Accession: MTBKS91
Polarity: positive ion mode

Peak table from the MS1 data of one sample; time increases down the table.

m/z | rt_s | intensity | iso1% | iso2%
357.129 | 95 | 1.5e5 | - | -
376.171 | 95 | 1.3e5 | - | -
105.055 | 95 | 8.6e4 | - | -
305.063 | 95 | 8.0e4 | - | -
511.177 | 95 | 6.8e4 | - | -
579.166 | 95 | 5.8e4 | - | -
311.123 | 95 | 4.8e4 | - | -
264.071 | 95 | 4.7e4 | - | -
537.180 | 95 | 3.6e4 | - | -
152.057 | 96 | 2.8e5 | - | -
284.134 | 96 | 2.4e5 | - | -
448.181 | 96 | 2.2e5 | 28 | -
426.150 | 96 | 1.2e5 | - | -
338.074 | 96 | 1.0e5 | - | -
449.151 | 96 | 7.8e4 | - | -
613.199 | 96 | 7.6e4 | - | -
312.111 | 96 | 6.2e4 | - | -
418.038 | 96 | 6.2e4 | - | -
147.044 | 96 | 6.2e4 | - | -
252.090 | 96 | 3.7e4 | - | -
579.234 | 96 | 3.6e4 | - | -
523.382 | 96 | 3.6e4 | - | -
502.410 | 96 | 3.3e4 | - | -
495.139 | 96 | 3.3e4 | - | -
312.165 | 97 | 2.0e5 | - | -
325.139 | 97 | 1.4e5 | - | -
335.108 | 97 | 7.1e4 | - | -
267.107 | 97 | 6.7e4 | - | -
563.219 | 97 | 6.0e4 | - | -
551.113 | 97 | 5.6e4 | - | -
524.197 | 97 | 5.6e4 | - | -
263.196 | 97 | 5.1e4 | - | -
579.251 | 97 | 3.7e4 | - | -
335.019 | 97 | 3.5e4 | - | -
122.068 | 99 | 1.0e5 | - | -
192.069 | 99 | 9.7e4 | - | -
362.144 | 99 | 8.7e4 | - | -
392.130 | 99 | 7.4e4 | - | -
442.228 | 99 | 6.6e4 | - | -
123.044 | 99 | 5.1e4 | - | -
